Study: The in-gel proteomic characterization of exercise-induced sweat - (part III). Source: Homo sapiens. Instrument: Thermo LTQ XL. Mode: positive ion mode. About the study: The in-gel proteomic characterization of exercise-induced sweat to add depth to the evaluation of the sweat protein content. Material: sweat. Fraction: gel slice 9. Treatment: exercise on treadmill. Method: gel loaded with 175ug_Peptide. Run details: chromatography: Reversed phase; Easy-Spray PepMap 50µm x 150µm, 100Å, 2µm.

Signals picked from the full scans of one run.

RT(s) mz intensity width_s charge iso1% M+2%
825 374.904 4.4e3 28 - - -
828 859.805 6.8e3 23 - - -
828 587.854 6.4e3 44 - - -
828 849.738 6.3e3 50 - - -
828 553.854 5.7e3 156 - - -
832 582.801 6.9e3 78 - - -
832 848.735 6.0e3 50 - - -
832 727.782 4.5e3 54 - - -
833 421.004 6.1e3 23 - - -
833 1027.694 5.4e3 25 - - -
833 1043.663 4.7e3 25 - - -
833 896.758 4.4e3 19 - - -
838 619.807 6.1e3 61 - - -
838 360.915 5.5e3 40 - - -
838 829.781 3.9e3 39 - - -
838 606.769 3.4e3 16 - - -
839 693.806 6.4e3 103 - - -
839 680.870 5.0e3 34 - - -
839 405.953 4.9e3 17 - - -
839 682.887 4.9e3 67 - - -
839 723.805 4.5e3 20 - - -
842 634.803 8.0e3 155 - - -
842 703.808 6.3e3 17 - - -
842 669.784 6.1e3 65 - - -
842 797.797 6.0e3 42 - - -
842 674.851 5.7e3 12 - - -
842 765.738 4.5e3 52 - - -
844 442.907 5.4e3 47 - - -
844 592.818 5.3e3 64 - - -
844 714.798 5.2e3 28 - - -
844 743.755 4.0e3 26 - - -
844 568.870 3.9e3 44 - - -
845 845.789 5.1e3 10 - - -
845 709.815 4.4e3 42 - - -
845 1053.644 3.9e3 23 - - -
848 588.838 8.5e3 229 - - -
848 625.783 6.6e3 14 - - -
848 403.852 6.5e3 93 - - -
848 1179.639 4.1e3 41 - - -
848 660.876 4.0e3 25 - - -
852 1150.698 5.3e3 19 - - -
852 400.861 4.7e3 74 - - -
852 1053.777 4.6e3 31 - - -
858 828.839 4.0e3 35 - - -
864 702.803 8.5e3 205 - - -
864 691.769 3.5e3 23 - - -
867 832.762 7.3e3 110 - - -
867 569.824 6.2e3 32 - - -
867 848.734 5.9e3 51 - - -
867 738.769 5.5e3 35 - - -
870 674.852 4.7e3 28 - - -
870 436.870 4.6e3 43 - - -
870 442.847 3.7e3 16 - - -
871 357.067 8.9e3 47 - - -
871 819.718 5.4e3 14 - - -
871 1172.688 4.5e3 24 - - -
871 592.818 4.4e3 26 - - -
871 446.825 4.2e3 33 - - -
871 642.832 3.4e3 14 - - -
871 629.761 3.2e3 19 - - -
873 859.780 4.7e3 24 - - -
873 833.766 4.5e3 55 - - -
873 576.784 3.3e3 13 - - -
877 689.829 4.1e3 12 - - -
877 968.736 3.6e3 10 - - -
878 421.003 6.3e3 89 - - -
878 1057.710 4.7e3 11 - - -
878 680.858 3.5e3 14 - - -
878 361.025 3.0e3 21 - - -
880 415.037 7.7e3 88 - - -
880 703.808 4.6e3 20 - - -
880 797.797 4.2e3 9 - - -
882 745.787 5.6e3 27 - - -
882 560.811 4.9e3 24 - - -
882 844.815 4.5e3 18 - - -
883 838.792 4.3e3 15 - - -
883 615.828 3.8e3 21 - - -
884 787.748 4.8e3 28 - - -
884 718.835 3.2e3 21 - - -
886 765.737 3.4e3 17 - - -
887 881.721 4.0e3 25 - - -
887 470.873 3.7e3 21 - - -
891 374.904 5.0e3 26 - - -
891 408.919 4.2e3 16 - - -
892 587.790 3.3e3 13 - - -
892 582.860 3.1e3 21 - - -
893 517.845 5.8e3 59 - - -
893 723.767 5.0e3 23 - - -
893 664.730 4.7e3 16 - - -
893 442.908 3.9e3 13 - - -
893 784.744 2.7e3 24 - - -
896 891.715 7.9e3 127 - - -
896 561.875 6.7e3 71 - - -
896 680.871 5.7e3 19 - - -
896 578.821 5.4e3 79 - - -
896 1163.668 4.7e3 51 - - -
896 886.761 4.5e3 11 - - -
898 1036.711 6.2e3 85 - - -
898 791.781 5.4e3 18 - - -
898 560.811 4.6e3 18 - - -
898 709.815 3.2e3 13 - - -
898 723.805 2.8e3 17 - - -
899 763.798 4.9e3 44 - - -
899 442.846 4.7e3 34 - - -
899 984.770 4.5e3 26 - - -
899 1150.697 4.3e3 21 - - -
901 484.852 5.7e3 33 - - -
901 773.754 4.4e3 22 - - -
901 875.742 4.2e3 21 - - -
901 567.833 4.2e3 32 - - -
901 525.848 3.6e3 25 - - -
903 781.764 3.3e3 18 - - -
905 570.827 6.5e3 28 - - -
905 750.785 4.2e3 10 - - -
905 859.804 4.2e3 16 - - -
905 556.888 3.7e3 15 - - -
906 569.824 6.2e3 49 - - -
906 742.745 4.8e3 17 - - -
906 568.871 3.7e3 26 - - -
910 577.898 6.0e3 79 - - -
910 598.869 5.0e3 29 - - -
912 764.761 6.0e3 96 - - -
912 436.871 5.1e3 16 - - -
912 371.102 4.6e3 18 - - -
912 660.876 4.0e3 15 - - -
912 596.835 3.5e3 15 - - -
912 959.739 3.2e3 13 - - -
913 587.854 6.3e3 123 - - -
913 683.743 3.4e3 23 - - -
915 671.760 4.4e3 9 - - -
915 881.763 4.3e3 13 - - -
915 594.926 3.2e3 14 - - -
915 1180.637 3.1e3 16 - - -
916 801.783 3.2e3 16 - - -
918 625.784 8.6e3 62 - - -
918 1033.710 4.0e3 21 - - -
919 734.843 3.9e3 24 - - -
919 723.766 3.3e3 43 - - -
921 446.826 4.8e3 21 - - -
921 360.915 4.7e3 87 - - -
921 600.864 3.9e3 9 - - -
921 750.783 3.9e3 25 - - -
923 620.827 5.7e3 30 - - -
923 487.823 4.2e3 36 - - -
923 425.959 3.0e3 11 - - -
925 675.298 9.1e3 64 - - -
925 712.759 5.5e3 8 - - -
925 811.273 5.4e3 36 - - -
925 808.745 3.7e3 38 - - -
926 844.815 4.4e3 25 - - -
926 756.802 3.8e3 28 - - -
927 535.849 8.9e3 34 - - -
927 683.743 4.2e3 11 - - -
927 832.761 3.9e3 10 - - -
927 742.746 3.4e3 27 - - -
934 484.852 4.2e3 41 - - -
934 510.825 4.0e3 27 - - -
934 617.811 3.7e3 32 - - -
934 500.825 2.4e3 19 - - -
935 517.844 5.1e3 43 - - -
941 524.361 6.8e3 62 - - -
941 577.898 5.3e3 28 - - -
941 838.779 3.2e3 22 - - -
945 745.786 4.6e3 40 - - -
945 1043.663 4.6e3 42 - - -
945 576.783 2.9e3 28 - - -
945 661.822 2.9e3 36 - - -
946 503.108 3.4e3 34 - - -
946 788.741 3.3e3 33 - - -
952 546.343 6.6e3 81 - - -
952 614.810 4.8e3 69 - - -
952 446.826 4.2e3 61 - - -
952 801.782 4.0e3 62 - - -
952 787.748 3.5e3 32 - - -
952 525.848 2.9e3 23 - - -
957 392.909 7.2e3 45 - - -
957 403.851 4.9e3 25 - - -
957 489.056 2.3e3 26 - - -
959 681.315 3.6e3 22 - - -
959 592.817 3.1e3 39 - - -
962 674.852 4.3e3 52 - - -
962 705.799 3.9e3 34 - - -
962 706.842 3.1e3 31 - - -
962 634.802 2.8e3 18 - - -
962 682.885 2.6e3 11 - - -
965 539.323 5.1e3 64 - - -
965 567.833 2.3e3 24 - - -
968 442.846 4.0e3 42 - - -
968 569.825 3.6e3 39 - - -
970 783.776 3.1e3 23 - - -
976 745.747 3.5e3 39 - - -
976 617.355 3.2e3 28 - - -
976 436.871 2.8e3 26 - - -
976 693.807 2.8e3 22 - - -
976 524.900 2.5e3 21 - - -
983 751.445 3.6e3 17 - - -
983 859.782 2.7e3 24 - - -
983 582.802 2.7e3 11 - - -
986 484.853 3.4e3 29 - - -
987 688.400 4.1e3 32 - - -
987 655.805 3.6e3 18 - - -
988 724.813 6.0e3 85 - - -
990 626.308 4.6e3 14 - - -
990 897.734 3.8e3 11 - - -
990 729.462 2.9e3 18 - - -
992 884.765 4.8e3 23 - - -
992 649.767 3.6e3 13 - - -
992 600.865 3.2e3 40 - - -
993 710.381 4.5e3 42 - - -
993 566.889 3.6e3 23 - - -
993 360.915 3.3e3 10 - - -
993 506.835 2.9e3 15 - - -
996 781.824 3.0e3 11 - - -
999 557.832 5.2e3 25 - - -
999 586.876 4.2e3 78 - - -
999 376.887 3.7e3 34 - - -
1003 978.754 5.0e3 26 - - -
1003 494.849 4.7e3 100 - - -
1006 436.891 3.3e3 18 - - -
1008 373.900 5.3e3 31 - - -
1010 570.828 4.6e3 27 - - -
1010 541.296 3.1e3 20 - - -
1015 962.781 3.7e3 22 - - -
1018 493.244 4.3e3 11 - - -
1019 1914.997 3.9e3 6 - - -
1021 661.276 4.5e3 39 - - -
1021 823.763 3.3e3 12 - - -
1023 566.889 3.1e3 14 - - -
1024 595.374 6.7e3 86 - - -
1028 412.910 3.7e3 28 - - -
1028 1577.788 3.4e3 13 - - -
1030 535.849 6.0e3 90 - - -
1032 557.831 4.2e3 26 - - -
1033 498.828 4.3e3 21 - - -
1033 648.290 4.2e3 27 - - -
1033 767.410 3.9e3 32 - - -
1034 748.789 4.5e3 36 - - -
1040 626.308 5.7e3 54 - - -
1040 586.876 3.0e3 20 - - -
1041 493.244 6.4e3 133 - - -
1041 360.915 4.8e3 31 - - -
1041 569.825 4.6e3 65 - - -
1041 570.827 3.1e3 12 - - -
1048 610.335 7.1e3 124 - - -
1051 767.409 4.7e3 132 - - -
1052 577.899 3.3e3 27 - - -
1058 519.314 5.7e3 75 - - -
1058 578.882 3.0e3 18 - - -
1059 620.233 6.9e3 134 - - -
1059 395.263 4.5e3 82 - - -
1059 556.888 2.9e3 39 - - -
1066 626.250 5.6e3 47 - - -
1066 561.307 5.2e3 82 - - -
1066 773.426 4.9e3 141 - - -
1071 598.251 5.8e3 108 - - -
1071 417.245 2.8e3 43 - - -
1075 636.206 4.7e3 106 - - -
1075 547.843 3.8e3 47 - - -
1087 751.444 8.9e3 171 - - -
1087 519.301 6.7e3 228 - - -
1087 587.854 4.3e3 115 - - -
1087 607.197 3.6e3 81 - - -
1093 554.280 8.3e3 189 - - -
1093 690.256 6.0e3 188 - - -
1093 604.268 5.5e3 119 - - -
1093 657.259 3.9e3 157 - - -
1098 537.300 8.5e3 48 1 37 -
1098 825.227 5.4e3 104 - - -
1098 638.254 4.0e3 183 - - -
1098 611.236 3.5e3 47 - - -
1098 515.345 3.1e3 35 - - -
1102 520.285 7.8e3 173 - - -
1102 602.235 5.4e3 210 - - -
1102 503.107 2.7e3 78 - - -
1109 695.269 7.3e3 140 - - -
1109 718.357 6.4e3 134 - - -
1109 373.281 5.9e3 135 - - -
1109 360.915 5.3e3 139 - - -
1109 803.245 4.9e3 183 - - -
1109 682.235 4.1e3 162 - - -
1109 705.214 4.1e3 180 - - -
1117 673.287 7.4e3 258 - - -
1117 819.211 4.4e3 192 - - -
1117 371.102 3.7e3 67 - - -
1117 439.867 3.3e3 97 - - -
1117 436.891 3.0e3 98 - - -
1122 478.264 8.0e3 227 - - -
1122 368.193 4.1e3 232 - - -
1122 757.166 3.0e3 69 - - -
1122 583.290 2.2e3 56 - - -
1130 616.272 3.8e3 151 - - -
1138 605.226 8.9e3 262 - - -
1138 677.266 6.1e3 241 - - -
1138 705.227 5.7e3 83 - - -
1147 417.290 6.8e3 143 - - -
1147 516.314 5.6e3 223 - - -
1147 524.251 5.1e3 125 - - -
1147 479.256 3.9e3 92 - - -
1147 662.177 2.6e3 62 - - -
1156 624.352 6.4e3 214 - - -
1156 499.262 5.9e3 162 - - -
1156 385.220 5.4e3 223 - - -
1156 568.242 4.3e3 246 - - -
1156 544.356 3.2e3 62 - - -
1165 460.251 6.9e3 210 - - -
1165 653.281 6.0e3 183 - - -
1165 708.840 4.2e3 35 - - -
1165 366.932 3.7e3 103 - - -
1165 625.325 3.4e3 71 - - -
1174 661.273 4.8e3 80 - - -
1174 515.310 3.5e3 97 - - -
1174 442.908 3.5e3 92 - - -
1174 382.118 2.9e3 127 - - -
1174 409.113 2.9e3 71 - - -
1182 580.253 7.7e3 245 1 33 -
1182 402.246 7.7e3 145 - - -
1182 540.290 6.2e3 125 - - -
1182 515.347 4.3e3 118 - - -
1182 495.254 3.6e3 222 - - -
1182 421.223 3.6e3 83 - - -
1182 629.206 3.2e3 105 - - -
1191 537.300 8.1e3 169 - - -
1191 438.250 7.0e3 196 - - -
1191 533.213 7.0e3 80 - - -
1191 590.223 5.7e3 211 - - -
1191 841.247 5.5e3 107 - - -
1191 640.195 5.3e3 143 - - -
1191 767.273 4.3e3 89 - - -
1191 376.887 4.1e3 166 - - -
1191 606.216 4.0e3 198 - - -
1191 611.235 3.8e3 97 - - -
1191 635.277 3.6e3 238 - - -
1191 545.303 3.2e3 134 - - -
1200 577.241 7.9e3 98 - - -
1200 765.276 4.6e3 186 - - -
1200 494.849 2.4e3 124 - - -
1200 391.128 2.3e3 172 - - -
1209 705.272 9.0e3 142 - - -
1209 671.336 6.8e3 160 1 41 -
1209 762.897 6.1e3 80 - - -
1209 751.282 4.4e3 186 - - -
1209 607.223 4.1e3 125 - - -
1209 478.283 4.0e3 183 - - -
1209 1523.786 2.6e3 62 - - -
1218 387.131 8.8e3 133 - - -
1218 700.345 8.4e3 241 - - -
1218 585.270 7.7e3 169 - - -
1218 773.386 6.5e3 133 2 77 -
1218 571.249 5.6e3 187 - - -
1218 910.475 4.7e3 80 - - -
1218 564.247 4.1e3 116 - - -
1218 800.844 2.8e3 80 - - -
1218 579.300 2.6e3 88 - - -
1218 380.157 2.2e3 80 - - -
1227 431.236 9.0e3 196 - - -
1227 418.266 7.6e3 151 - - -
1227 570.253 7.5e3 256 - - -
1227 1148.470 6.6e3 125 - - -
1227 835.182 5.9e3 190 - - -
1227 607.251 5.9e3 186 1 44 -
1227 365.149 5.6e3 136 - - -
1227 354.178 3.9e3 124 - - -
1227 651.245 3.4e3 80 - - -
1227 563.747 3.1e3 107 - - -
1236 555.259 7.6e3 196 - - -
1236 715.338 6.3e3 177 - - -
1236 723.342 5.3e3 161 - - -
1236 589.356 4.7e3 151 - - -
1236 622.323 3.8e3 98 - - -
1236 1521.820 3.2e3 89 - - -
1236 944.445 2.9e3 71 - - -
1236 661.297 2.7e3 204 - - -
1236 1015.484 2.6e3 62 - - -
1245 642.220 6.0e3 107 - - -
1245 389.240 4.9e3 223 - - -
1245 683.290 4.2e3 116 - - -
1245 394.139 3.7e3 107 - - -
1245 524.252 2.8e3 98 - - -
1245 577.290 2.7e3 142 - - -
1245 503.107 2.4e3 80 - - -
1254 655.283 6.8e3 187 - - -
1254 570.301 6.6e3 107 - - -
1254 865.408 6.4e3 176 - - -
1254 873.408 5.8e3 62 - - -
1254 729.299 5.7e3 107 - - -
1254 789.353 4.4e3 124 - - -
1254 454.234 4.3e3 223 - - -
1254 781.368 4.2e3 151 - - -
1254 614.314 3.2e3 80 - - -
1254 1149.473 2.4e3 62 - - -
1262 808.333 5.5e3 215 - - -
1262 1039.518 5.0e3 169 - - -
1262 667.313 4.4e3 71 - - -
1262 721.356 4.1e3 222 - - -
1262 596.273 3.9e3 107 - - -
1262 431.261 3.8e3 247 - - -
1262 613.251 3.2e3 160 - - -
1262 372.188 2.6e3 133 - - -
1272 576.318 8.5e3 178 - - -
1272 736.317 5.3e3 124 - - -
